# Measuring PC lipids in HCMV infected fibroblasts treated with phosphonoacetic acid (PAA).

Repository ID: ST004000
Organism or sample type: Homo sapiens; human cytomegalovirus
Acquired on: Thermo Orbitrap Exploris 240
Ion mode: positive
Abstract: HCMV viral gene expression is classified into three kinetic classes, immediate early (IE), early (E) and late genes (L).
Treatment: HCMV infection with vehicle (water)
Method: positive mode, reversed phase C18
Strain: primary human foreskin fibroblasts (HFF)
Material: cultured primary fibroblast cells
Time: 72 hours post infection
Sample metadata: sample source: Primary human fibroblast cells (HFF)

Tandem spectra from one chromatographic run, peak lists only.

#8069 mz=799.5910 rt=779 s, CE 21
strong (>30%): 96.8776 137.0659 264.1957 351.0620 369.3527 370.3556 727.4601

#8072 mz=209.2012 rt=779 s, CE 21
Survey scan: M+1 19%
strong (>30%): 209.2010
weak (<5%): 149.0233 167.0336

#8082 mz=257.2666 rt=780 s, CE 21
strong (>30%): 257.2669
weak (<5%): 89.0790 97.8664 109.1489 162.8490 195.0122 196.0050 202.8584 206.1415

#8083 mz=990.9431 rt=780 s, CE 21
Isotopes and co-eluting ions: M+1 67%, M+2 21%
strong (>30%): 990.9424
medium (5-30%): 203.0860
weak (<5%): 132.1020 173.8288 276.0054 277.6960 281.8246 501.2429 729.3374 763.0999

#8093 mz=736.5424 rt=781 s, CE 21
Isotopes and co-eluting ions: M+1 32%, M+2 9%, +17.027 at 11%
strong (>30%): 736.5426
medium (5-30%): 495.2662 551.3279 607.3909 663.4528
weak (<5%): 155.1893 175.0850 179.9657 283.7742 355.6921 396.9389

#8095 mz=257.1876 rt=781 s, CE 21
strong (>30%): 257.1875
weak (<5%): 88.0759 93.9783 195.0135 196.0056 251.2664

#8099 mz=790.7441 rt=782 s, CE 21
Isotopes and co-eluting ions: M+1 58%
strong (>30%): 605.5492 790.7456
medium (5-30%): 97.0255 250.1910 300.3480 537.7750 564.2281 700.4514

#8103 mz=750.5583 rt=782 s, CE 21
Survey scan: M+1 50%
strong (>30%): 88.1120 750.5581
weak (<5%): 370.3550

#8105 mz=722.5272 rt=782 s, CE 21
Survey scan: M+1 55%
strong (>30%): 663.4527 722.5264
medium (5-30%): 495.2664 551.3267 607.3907
weak (<5%): 293.3189 375.8036 385.6517 613.7850

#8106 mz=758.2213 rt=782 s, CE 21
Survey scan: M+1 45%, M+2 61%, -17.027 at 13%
strong (>30%): 299.0618 758.2215
medium (5-30%): 149.0449 184.0737 203.0850 221.0844 239.0954 281.0505 341.0171 355.0710 359.0289 415.0355 429.0884 503.1084
weak (<5%): 92.8859 225.0426 344.9760 533.5839

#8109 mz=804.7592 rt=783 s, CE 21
strong (>30%): 413.2663 414.2696
medium (5-30%): 142.1593 301.1418 415.2726
weak (<5%): 302.1465 308.8272 597.3600 599.4627 609.6586

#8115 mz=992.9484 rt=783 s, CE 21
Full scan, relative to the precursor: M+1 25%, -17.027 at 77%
strong (>30%): 992.9492
medium (5-30%): 169.1903 189.1181 226.9989 231.8439 266.8858 447.6918 468.7910 506.8257 620.7762
